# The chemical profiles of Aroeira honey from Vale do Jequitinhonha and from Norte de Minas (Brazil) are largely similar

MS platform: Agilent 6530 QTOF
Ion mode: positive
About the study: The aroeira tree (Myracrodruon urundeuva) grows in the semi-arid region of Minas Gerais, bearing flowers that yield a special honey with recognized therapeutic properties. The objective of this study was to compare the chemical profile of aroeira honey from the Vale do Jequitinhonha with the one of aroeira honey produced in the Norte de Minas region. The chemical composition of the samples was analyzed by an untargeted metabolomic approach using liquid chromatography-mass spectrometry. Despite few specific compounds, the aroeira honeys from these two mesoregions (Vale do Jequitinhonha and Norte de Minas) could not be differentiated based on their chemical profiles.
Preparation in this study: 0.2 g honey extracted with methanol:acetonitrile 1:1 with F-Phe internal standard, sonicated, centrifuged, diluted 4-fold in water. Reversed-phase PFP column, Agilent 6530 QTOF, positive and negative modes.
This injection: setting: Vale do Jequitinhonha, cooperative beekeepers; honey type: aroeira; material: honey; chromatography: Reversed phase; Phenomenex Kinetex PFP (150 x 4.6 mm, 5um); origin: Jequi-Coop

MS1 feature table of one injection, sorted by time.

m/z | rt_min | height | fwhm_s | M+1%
250.084 | 6.03 | 9.7e2 | 8 | -
160.114 | 6.03 | 8.8e2 | 8 | -
297.240 | 6.04 | 2.6e3 | 25 | -
113.964 | 6.04 | 2.4e3 | 27 | -
265.023 | 6.04 | 1.1e3 | 6 | -
429.238 | 6.04 | 9.1e2 | 8 | -
303.146 | 6.05 | 1.5e3 | 10 | -
363.110 | 6.05 | 9.0e2 | 7 | -
158.153 | 6.06 | 1.1e3 | 3 | -
112.999 | 6.06 | 1.1e3 | 5 | -
179.072 | 6.07 | 1.2e3 | 7 | -
161.060 | 6.07 | 3.4e3 | 16 | -
310.131 | 6.07 | 1.2e3 | 13 | -
219.047 | 6.07 | 1.1e3 | 8 | -
229.157 | 6.07 | 9.1e2 | 13 | -
114.950 | 6.07 | 8.6e2 | 6 | -
943.991 | 6.09 | 2.1e3 | 24 | -
135.081 | 6.09 | 1.3e3 | 6 | -
165.901 | 6.09 | 8.7e2 | 4 | -
325.269 | 6.10 | 1.1e3 | 16 | -
382.144 | 6.10 | 1.1e3 | 3 | -
329.172 | 6.11 | 3.0e3 | 19 | -
104.959 | 6.11 | 9.4e2 | 5 | -
308.113 | 6.12 | 1.4e3 | 6 | -
193.930 | 6.13 | 1.4e3 | 17 | -
144.103 | 6.13 | 1.2e3 | 7 | -
133.064 | 6.13 | 1.2e3 | 4 | -
120.907 | 6.13 | 9.9e2 | 13 | -
271.204 | 6.13 | 9.4e2 | 15 | -
365.105 | 6.13 | 1.3e3 | 9 | -
234.147 | 6.13 | 1.2e3 | 3 | -
204.057 | 6.14 | 8.8e2 | 3 | -
126.967 | 6.15 | 1.0e3 | 18 | -
126.947 | 6.15 | 9.1e2 | 4 | -
282.119 | 6.16 | 1.2e3 | 3 | -
248.146 | 6.16 | 1.0e3 | 5 | -
109.028 | 6.16 | 1.0e3 | 18 | -
180.101 | 6.16 | 9.8e2 | 8 | -
108.081 | 6.17 | 1.0e3 | 4 | -
207.032 | 6.17 | 1.0e3 | 14 | -
